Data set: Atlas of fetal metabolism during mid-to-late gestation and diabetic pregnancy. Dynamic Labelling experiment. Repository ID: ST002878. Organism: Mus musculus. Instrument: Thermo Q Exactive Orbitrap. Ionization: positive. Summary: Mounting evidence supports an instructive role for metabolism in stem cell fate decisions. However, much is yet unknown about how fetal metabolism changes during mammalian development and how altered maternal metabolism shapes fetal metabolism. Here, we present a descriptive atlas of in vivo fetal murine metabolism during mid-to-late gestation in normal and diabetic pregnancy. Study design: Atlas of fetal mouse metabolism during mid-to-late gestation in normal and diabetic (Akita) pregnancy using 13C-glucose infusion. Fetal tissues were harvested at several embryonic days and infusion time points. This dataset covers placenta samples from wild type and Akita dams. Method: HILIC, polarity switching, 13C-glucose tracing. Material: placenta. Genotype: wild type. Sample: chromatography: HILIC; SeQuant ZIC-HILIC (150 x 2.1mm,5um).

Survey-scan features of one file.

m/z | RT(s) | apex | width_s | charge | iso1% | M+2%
150.091 | 1519 | 2.0e3 | 45 | - | - | -
249.184 | 1523 | 2.5e3 | 131 | - | - | -
613.942 | 1526 | 3.0e3 | 55 | - | - | -
206.066 | 1530 | 3.1e3 | 58 | - | - | -
253.179 | 1530 | 2.6e3 | 38 | - | - | -
822.738 | 1530 | 2.4e3 | 28 | - | - | -
212.105 | 1533 | 6.2e3 | 45 | - | - | -
139.086 | 1533 | 2.3e3 | 28 | - | - | -
112.108 | 1537 | 3.9e4 | 79 | - | - | -
150.112 | 1537 | 3.6e3 | 124 | - | - | -
126.055 | 1537 | 3.2e3 | 164 | - | - | -
392.287 | 1537 | 3.1e3 | 69 | - | - | -
185.117 | 1537 | 3.1e3 | 45 | - | - | -
213.036 | 1537 | 2.3e3 | 38 | - | - | -
212.084 | 1540 | 7.7e3 | 27 | - | - | -
541.397 | 1540 | 3.7e3 | 123 | - | - | -
288.143 | 1540 | 3.6e3 | 144 | - | - | -
299.305 | 1540 | 3.1e3 | 99 | - | - | -
398.839 | 1540 | 2.7e3 | 48 | - | - | -
98.071 | 1540 | 2.2e3 | 38 | - | - | -
141.066 | 1540 | 2.1e3 | 45 | - | - | -
448.849 | 1544 | 2.2e3 | 27 | - | - | -
113.111 | 1547 | 3.5e3 | 17 | - | - | -
90.092 | 1550 | 4.3e4 | 120 | - | - | -
241.216 | 1550 | 2.8e3 | 38 | - | - | -
179.106 | 1550 | 2.4e3 | 38 | - | - | -
283.282 | 1550 | 2.1e3 | 31 | - | - | -
230.247 | 1554 | 2.0e4 | 38 | 1 | 15 | -
121.028 | 1554 | 3.1e3 | 213 | - | - | -
793.764 | 1554 | 2.7e3 | 41 | - | - | -
427.004 | 1554 | 2.6e3 | 21 | - | - | -
529.986 | 1554 | 2.5e3 | 27 | - | - | -
155.117 | 1554 | 2.4e3 | 65 | - | - | -
194.080 | 1554 | 2.2e3 | 38 | - | - | -
200.201 | 1554 | 2.2e3 | 31 | - | - | -
240.122 | 1554 | 2.0e3 | 24 | - | - | -
95.086 | 1557 | 8.1e4 | 27 | - | - | -
128.938 | 1557 | 3.2e3 | 59 | - | - | -
659.775 | 1557 | 3.2e3 | 24 | - | - | -
824.765 | 1557 | 2.6e3 | 31 | - | - | -
167.143 | 1557 | 1.9e3 | 31 | - | - | -
552.388 | 1560 | 4.3e3 | 182 | - | - | -
99.081 | 1560 | 3.2e3 | 93 | - | - | -
183.138 | 1560 | 3.1e3 | 69 | - | - | -
457.415 | 1560 | 3.0e3 | 34 | - | - | -
482.404 | 1564 | 3.0e3 | 34 | - | - | -
262.143 | 1564 | 2.7e3 | 58 | - | - | -
198.185 | 1567 | 3.2e3 | 31 | - | - | -
370.185 | 1567 | 2.6e3 | 45 | - | - | -
605.370 | 1571 | 3.8e3 | 117 | - | - | -
658.352 | 1571 | 3.2e3 | 62 | - | - | -
376.258 | 1571 | 2.6e3 | 34 | - | - | -
112.051 | 1571 | 2.3e3 | 48 | - | - | -
200.183 | 1571 | 2.3e3 | 17 | - | - | -
539.845 | 1574 | 4.2e3 | 24 | - | - | -
319.894 | 1574 | 2.4e3 | 45 | - | - | -
171.101 | 1578 | 3.7e3 | 110 | - | - | -
112.095 | 1578 | 3.3e3 | 28 | - | - | -
990.756 | 1578 | 3.3e3 | 41 | - | - | -
133.086 | 1578 | 3.2e3 | 38 | - | - | -
447.116 | 1578 | 3.0e3 | 65 | - | - | -
212.084 | 1581 | 7.8e3 | 31 | - | - | -
112.099 | 1581 | 5.4e3 | 148 | - | - | -
446.424 | 1581 | 5.1e3 | 24 | - | - | -
187.107 | 1581 | 3.2e3 | 155 | - | - | -
154.044 | 1581 | 3.0e3 | 21 | - | - | -
888.737 | 1581 | 2.9e3 | 38 | - | - | -
283.102 | 1581 | 2.8e3 | 48 | - | - | -
181.097 | 1581 | 2.8e3 | 41 | - | - | -
105.074 | 1581 | 2.7e3 | 58 | - | - | -
272.258 | 1581 | 2.7e3 | 189 | - | - | -
141.066 | 1581 | 2.6e3 | 21 | - | - | -
462.819 | 1581 | 2.6e3 | 55 | - | - | -
848.718 | 1584 | 4.1e3 | 79 | - | - | -
678.779 | 1584 | 3.3e3 | 31 | - | - | -
103.956 | 1584 | 3.3e3 | 65 | - | - | -
96.081 | 1584 | 3.3e3 | 27 | - | - | -
144.081 | 1584 | 3.0e3 | 51 | - | - | -
249.184 | 1584 | 2.9e3 | 21 | - | - | -
128.948 | 1588 | 3.3e4 | 89 | - | - | -
689.773 | 1588 | 4.3e3 | 113 | - | - | -
950.737 | 1588 | 3.9e3 | 58 | - | - | -
438.377 | 1588 | 3.1e3 | 127 | - | - | -
212.084 | 1591 | 7.7e3 | 45 | - | - | -
132.077 | 1591 | 3.3e3 | 199 | - | - | -
137.025 | 1591 | 3.1e3 | 52 | - | - | -
202.216 | 1595 | 8.2e3 | 41 | - | - | -
225.184 | 1598 | 3.6e3 | 62 | - | - | -
157.086 | 1598 | 3.4e3 | 103 | - | - | -
206.066 | 1598 | 3.1e3 | 45 | - | - | -
700.764 | 1598 | 3.1e3 | 45 | - | - | -
199.096 | 1598 | 2.6e3 | 51 | - | - | -
432.279 | 1602 | 4.6e3 | 79 | - | - | -
822.739 | 1602 | 3.4e3 | 79 | - | - | -
253.179 | 1602 | 3.1e3 | 103 | - | - | -
749.799 | 1602 | 3.1e3 | 45 | - | - | -
101.071 | 1602 | 2.9e3 | 106 | - | - | -
866.724 | 1602 | 2.8e3 | 58 | - | - | -
149.096 | 1602 | 2.3e3 | 17 | - | - | -
270.278 | 1602 | 2.2e3 | 21 | - | - | -
